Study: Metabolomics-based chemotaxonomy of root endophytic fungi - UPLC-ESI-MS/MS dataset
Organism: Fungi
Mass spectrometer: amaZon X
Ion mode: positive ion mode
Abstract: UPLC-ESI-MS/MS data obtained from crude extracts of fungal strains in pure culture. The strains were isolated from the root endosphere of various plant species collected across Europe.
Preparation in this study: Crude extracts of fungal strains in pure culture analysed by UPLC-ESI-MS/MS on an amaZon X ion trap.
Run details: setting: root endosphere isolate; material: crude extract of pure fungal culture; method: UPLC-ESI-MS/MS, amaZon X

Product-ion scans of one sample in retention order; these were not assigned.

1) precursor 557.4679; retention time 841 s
265.053	18
283.147	17
300.991	20
302.333	18
308.959	24
311.147	21
327.928	30
345.116	38
352.960	15
371.035	30
407.997	43
479.116	20
484.271	17
513.241	10
538.571	83
540.116	17
541.208	12
555.346	100

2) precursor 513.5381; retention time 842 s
228.927	22
268.916	4
277.053	36
283.019	22
283.214	28
311.022	59
326.967	67
327.986	15
399.057	100
415.084	53
426.954	10
453.081	7
473.304	29
487.042	10
494.472	86
495.131	52
496.271	11

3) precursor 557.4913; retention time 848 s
246.866	87
249.111	6
270.260	2
302.111	5
370.891	33
373.958	8
380.177	11
412.083	15
425.080	6
429.084	21
459.335	12
474.947	98
485.136	25
501.116	100
524.240	10
539.195	36
540.211	34

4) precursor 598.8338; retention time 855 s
223.005	37
239.022	74
264.990	34
301.198	69
370.944	57
391.022	53
405.022	44
457.048	86
515.154	60
515.287	46
516.928	41
525.241	42
580.371	41
581.246	71
581.377	44
582.286	100
583.366	94
597.272	63

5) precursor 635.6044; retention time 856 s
340.981	16
381.866	20
395.116	22
432.209	18
448.006	29
514.182	17
534.147	20
546.272	29
552.252	26
553.073	16
559.150	21
575.298	100
576.215	40
577.283	25
593.383	21
616.419	51
618.334	19
619.210	19

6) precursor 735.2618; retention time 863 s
259.150	7
384.963	17
444.991	9
501.182	53
502.153	67
503.119	8
515.053	6
518.759	8
519.212	38
519.716	8
520.113	65
533.212	10
615.444	6
653.139	53
654.373	100
655.014	11
655.206	14
732.378	12

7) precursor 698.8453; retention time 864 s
367.147	7
385.062	55
386.084	6
455.060	4
499.229	9
501.178	100
502.214	34
515.065	8
519.158	65
519.276	9
520.243	17
533.132	4
637.242	4
652.556	4
652.999	6
653.319	47
654.326	10
679.428	4

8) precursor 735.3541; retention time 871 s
221.959	22
350.960	27
407.116	23
409.084	39
449.053	31
450.053	18
477.210	49
489.209	62
520.991	42
615.431	40
647.209	16
654.208	85
655.179	25
655.422	29
656.364	17
661.522	23
715.398	26
733.457	100

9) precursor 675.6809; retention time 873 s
238.866	3
268.991	3
389.022	4
418.919	5
436.959	3
511.240	2
541.233	8
555.294	100
556.327	52
556.652	2
557.087	4
558.305	2
595.359	13
612.179	2
619.271	2
657.438	4
658.558	4
662.709	4

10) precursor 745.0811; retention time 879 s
337.178	4
495.147	6
552.151	3
607.264	15
608.093	3
608.305	4
662.690	3
663.386	84
664.000	14
664.394	100
665.487	14
665.775	2
665.933	4
666.291	12
675.215	3

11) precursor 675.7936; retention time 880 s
243.072	4
262.951	8
284.856	6
390.956	5
418.975	33
419.952	12
495.210	5
541.246	33
542.253	9
555.274	100
555.467	14
556.339	28
557.251	7
560.087	6
572.406	5
593.991	6
595.401	13
619.303	5

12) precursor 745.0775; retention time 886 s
607.196	20
608.172	7
609.304	3
663.360	100
663.909	4
664.357	57
664.934	2
665.339	13

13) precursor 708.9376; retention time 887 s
607.298	21
608.320	13
609.272	6
663.352	100
664.323	34
665.391	6
707.392	3

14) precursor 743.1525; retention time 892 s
511.178	4
551.287	3
561.397	2
607.243	15
608.331	7
609.053	3
609.340	3
663.363	100
664.262	42
665.314	6
675.678	5
741.202	3
741.544	2

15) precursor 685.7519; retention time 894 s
308.898	43
349.022	43
351.047	72
352.843	29
355.178	43
407.084	60
429.022	28
491.553	33
557.273	31
568.303	33
576.303	100
598.245	31
601.178	59
619.528	52
637.584	33
640.366	38
667.334	49
667.787	31

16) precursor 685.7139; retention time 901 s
197.959	66
292.147	100
300.146	35
328.303	25
355.053	14
359.928	35
380.053	61
384.678	23
405.053	26
470.928	22
515.209	49
605.343	16
614.339	45
639.491	34
645.272	23
657.398	16
666.741	37
667.897	19

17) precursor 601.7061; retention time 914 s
327.928	2
348.985	100
350.069	22
399.083	3
415.084	12
415.959	6
456.053	9
459.074	5
460.078	8
506.084	6
520.179	6
532.272	5
543.176	2
545.334	2
555.116	8
561.304	3
566.270	3
582.616	8

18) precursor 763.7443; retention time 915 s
352.804	4
408.790	4
460.022	6
601.472	4
622.272	2
643.399	100
644.339	55
644.600	3
645.565	5
660.304	3
669.273	2
675.222	2
679.553	2
689.428	3
706.930	4

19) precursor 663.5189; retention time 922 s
273.022	29
303.023	33
369.053	32
393.178	32
405.897	43
425.085	46
486.214	47
487.209	45
491.022	34
495.085	41
496.079	79
579.303	31
581.233	92
582.167	100
601.370	79
607.169	54
647.243	26
661.429	55

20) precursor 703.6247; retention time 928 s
282.084	26
283.022	43
312.835	38
362.959	35
365.959	35
389.116	39
466.116	83
503.178	53
535.116	27
559.272	42
570.210	59
570.435	48
576.053	61
577.177	42
586.241	100
627.303	63
636.460	39
685.833	23

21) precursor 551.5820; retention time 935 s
172.959	24
253.952	12
259.084	37
269.334	26
284.240	17
296.210	35
298.190	100
448.146	10
449.084	9
465.022	25
474.147	31
485.053	36
507.085	15
516.053	33
532.493	12
532.990	9
534.367	34
535.407	76

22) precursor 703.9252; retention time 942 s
241.022	8
242.841	4
262.962	23
263.912	4
284.866	6
377.053	4
391.107	4
418.972	69
419.897	11
420.080	6
531.303	3
555.335	4
569.271	100
570.267	17
621.334	3
622.355	6
685.381	5
701.491	12

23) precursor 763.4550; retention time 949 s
278.991	3
308.928	2
415.330	5
562.306	14
609.647	3
643.149	4
643.405	19
643.625	6
644.417	5
681.292	14
681.490	5
682.054	10
682.396	100
683.322	26
684.453	7
690.304	2
721.521	3
727.898	2

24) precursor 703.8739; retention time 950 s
243.084	12
262.877	31
418.917	100
428.865	9
477.084	12
525.084	19
532.210	17
569.231	28
570.244	10
591.198	25
620.084	26
621.178	10
622.303	16
635.242	19
644.490	9
669.303	46
685.156	26
685.303	13

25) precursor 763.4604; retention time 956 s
232.928	15
448.054	22
562.209	17
590.772	33
602.334	19
643.333	100
644.378	66
645.403	25
645.551	13
646.334	20
664.304	38
675.365	10
681.275	17
682.334	22
683.412	20
702.429	31
707.373	29
761.490	10

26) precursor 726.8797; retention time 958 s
301.022	36
388.961	26
413.147	23
417.928	17
432.869	23
453.303	52
456.960	26
469.931	26
559.778	19
602.400	25
609.276	26
609.463	20
641.022	23
641.252	32
681.343	100
682.425	75
709.116	23
711.334	25

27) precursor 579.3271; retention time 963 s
170.895	31
242.834	73
375.178	74
378.959	44
379.897	50
414.115	61
421.147	50
423.209	47
431.183	54
468.991	46
499.303	37
524.927	35
534.021	43
560.206	100
561.369	79
563.460	47
577.191	54
577.497	42

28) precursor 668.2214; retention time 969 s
586.351	78
587.350	100
588.267	20
588.433	4
589.386	3
650.275	3

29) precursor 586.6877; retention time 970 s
474.155	70
475.144	24
476.181	5
530.214	100
531.230	18
532.270	4
567.963	2

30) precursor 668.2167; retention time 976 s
333.178	3
395.990	3
410.334	5
418.896	2
433.959	7
436.085	2
482.053	7
525.991	7
586.055	10
586.279	12
587.302	100
588.269	23
623.424	5
648.334	5
666.263	5
